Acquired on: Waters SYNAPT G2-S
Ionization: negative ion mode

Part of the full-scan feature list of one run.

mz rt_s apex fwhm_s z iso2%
315.181 390 3.4e2 6 - -
237.149 390 3.3e2 14 - -
615.339 391 3.4e3 3 - -
427.196 391 2.3e3 5 1 -
256.155 391 2.1e3 4 - -
419.228 391 1.2e3 6 - -
295.155 391 1.1e3 6 - -
349.203 391 8.9e2 6 - -
894.391 391 7.7e2 3 - -
201.112 391 5.8e2 4 - -
358.134 391 5.5e2 5 - -
325.044 391 5.0e2 13 - -
297.113 391 4.3e2 8 - -
695.087 391 4.2e2 8 - -
328.122 391 2.7e2 6 - -
467.193 392 3.9e3 4 - -
270.171 392 2.8e3 5 - -
429.212 392 8.4e2 10 - -
397.147 392 8.0e2 6 - -
275.005 392 6.8e2 11 - -
323.150 392 3.3e2 13 - -
673.111 392 3.2e2 7 - -
381.031 392 2.7e2 8 - -
300.059 392 2.2e2 7 - -
285.040 394 1.6e3 11 1 -
245.049 394 1.5e3 10 - -
499.176 394 5.2e2 10 - -
274.111 394 4.4e2 6 - -
373.187 394 4.0e2 12 - -
403.234 395 2.0e3 5 - -
201.022 395 7.6e2 10 - -
310.166 395 3.6e2 9 - -
239.093 395 3.4e2 13 - -
555.111 395 3.3e2 9 - -
241.143 395 3.3e2 14 - -
293.139 395 2.4e2 10 - -
317.160 396 3.2e3 4 - -
199.133 396 1.7e3 5 - -
319.049 396 1.6e3 10 1 -
162.022 396 1.5e3 5 - -
193.035 396 1.5e3 8 - -
451.158 396 1.1e3 4 - -
308.151 396 6.6e2 7 - -
343.140 396 4.8e2 11 - -
423.165 396 4.5e2 15 - -
375.200 396 3.6e2 11 - -
187.007 396 3.5e2 13 - -
693.033 396 2.9e2 8 - -
227.129 397 2.7e3 6 1 -
183.139 397 1.7e3 4 - -
269.139 397 1.5e3 6 - -
316.122 397 9.9e2 7 - -
251.129 397 7.5e2 6 - -
559.112 397 2.7e2 18 - -
348.184 397 2.4e2 7 - -
327.217 398 2.9e3 5 - -
351.148 398 2.2e3 5 - -
425.181 398 1.7e3 7 1 -
225.113 398 1.4e3 4 - -
423.204 398 7.4e2 6 - -
541.030 398 6.3e2 11 - -
451.195 398 5.9e2 5 - -
387.165 398 4.6e2 12 - -
283.191 398 3.6e2 15 - -
373.256 398 3.3e2 8 - -
270.171 399 2.6e3 4 - -
149.060 399 2.4e3 11 1 -
356.154 399 2.0e3 8 1 -
513.140 399 1.7e3 8 1 -
271.154 399 1.4e3 4 - -
369.122 399 1.0e3 4 - -
377.154 399 7.3e2 5 - -
389.215 399 6.2e2 6 - -
367.213 399 5.5e2 13 - -
259.994 399 5.0e2 36 - -
478.961 399 3.8e2 6 - -
486.090 399 3.1e2 41 - -
371.243 399 2.2e2 16 - -
356.152 400 1.8e3 11 1 -
157.123 400 1.7e3 3 - -
365.160 400 1.0e3 3 - -
425.218 400 6.8e2 4 - -
209.118 400 6.0e2 9 - -
155.107 400 5.9e2 5 - -
720.994 400 5.7e2 6 - -
468.952 400 5.0e2 11 - -
539.255 400 4.8e2 9 - -
273.169 400 3.8e2 5 - -
229.144 400 3.6e2 4 - -
339.182 400 3.5e2 25 - -
379.143 401 1.9e3 4 - -
263.128 401 1.2e3 3 - -
267.160 401 9.1e2 8 - -
307.031 401 7.8e2 9 - -
361.154 401 4.9e2 34 - -
536.252 401 4.5e2 7 - -
179.035 401 3.2e2 59 - -
245.013 401 3.1e2 14 - -
212.129 402 3.7e3 3 - -
242.175 402 2.7e3 3 - -
385.186 402 2.7e3 6 - -
503.189 402 1.5e3 3 - -
346.169 402 1.1e3 8 - -
509.238 402 8.6e2 5 - -
419.229 402 7.7e2 4 - -
418.219 402 4.5e2 8 - -
443.191 402 4.0e2 7 - -
257.140 402 4.0e2 7 - -
233.095 402 3.9e2 13 - -
333.133 402 2.5e2 7 - -
973.193 402 2.3e2 33 1 -
197.154 403 2.0e3 4 - -
305.160 403 2.0e3 3 - -
265.144 403 1.6e3 4 - -
429.211 403 1.5e3 4 - -
352.003 403 1.2e3 11 1 -
464.182 403 9.1e2 3 - -
257.176 403 8.1e2 6 - -
217.017 403 6.4e2 9 - -
333.154 403 5.5e2 5 - -
339.053 403 4.2e2 10 - -
323.187 403 2.6e2 13 - -
219.106 404 1.2e3 3 - -
288.091 404 5.9e2 7 - -
252.159 404 5.3e2 3 - -
404.178 404 4.3e2 11 - -
388.180 404 3.5e2 6 - -
497.239 404 3.5e2 11 - -
411.075 404 3.2e2 9 - -
438.974 404 2.5e2 11 - -
362.983 404 2.3e2 6 - -
421.244 406 8.6e2 7 - -
539.249 406 6.6e2 12 - -
248.128 406 4.3e2 6 - -
393.155 406 3.3e2 10 - -
528.056 406 2.8e2 26 - -
499.181 406 2.6e2 17 - -
411.237 406 2.5e2 6 - -
268.155 407 2.7e3 5 - -
403.233 407 1.8e3 5 - -
345.155 407 1.2e3 10 - -
253.145 407 7.9e2 13 - -
239.128 407 6.8e2 8 - -
243.033 407 6.3e2 9 - -
378.012 407 6.0e2 7 - -
247.011 407 3.6e2 12 - -
212.129 408 2.8e3 5 - -
363.149 408 1.8e3 4 - -
370.983 408 1.3e3 10 - -
381.192 408 1.1e3 6 1 -
409.186 408 8.1e2 6 - -
291.000 408 6.6e2 11 - -
345.157 408 6.5e2 7 - -
358.170 408 5.7e2 11 - -
319.029 408 4.7e2 8 - -
362.147 408 4.3e2 9 - -
602.192 408 2.7e2 18 - -
268.038 408 2.4e2 15 - -
547.018 408 2.2e2 11 - -
549.030 408 2.2e2 16 - -
257.082 409 2.8e3 6 - -
255.160 409 2.1e3 4 - -
393.029 409 1.4e3 9 1 -
464.184 409 7.0e2 5 - -
404.174 409 6.4e2 15 - -
383.044 409 5.3e2 8 - -
397.222 409 4.1e2 9 - -
386.955 409 4.1e2 3 - -
328.122 410 3.7e3 3 - -
258.991 410 3.5e3 105 - -
341.160 410 3.1e3 4 - -
429.213 410 1.3e3 4 - -
281.139 410 1.2e3 13 - -
288.127 410 1.1e3 11 1 -
362.071 410 9.1e2 5 - -
454.154 410 8.9e2 6 - -
377.175 410 7.8e2 4 - -
363.219 410 6.4e2 5 - -
529.266 410 4.7e2 10 - -
469.243 410 3.9e2 6 - -
602.226 410 3.6e2 19 - -
519.059 410 2.5e2 11 - -
439.197 411 2.4e3 7 - -
399.203 411 2.1e3 3 - -
330.139 411 1.5e3 5 - -
229.144 411 1.4e3 4 - -
162.022 411 1.2e3 5 - -
417.212 411 1.2e3 4 - -
527.050 411 1.1e3 22 - -
421.161 411 8.6e2 14 - -
313.071 411 5.7e2 10 - -
295.156 411 4.8e2 11 - -
247.100 411 4.4e2 14 - -
366.196 411 4.1e2 5 - -
306.137 411 4.0e2 12 - -
501.231 411 3.3e2 10 - -
361.165 411 2.9e2 7 - -
284.122 411 2.8e2 12 - -
265.073 411 2.4e2 8 - -
453.141 411 2.4e2 13 - -
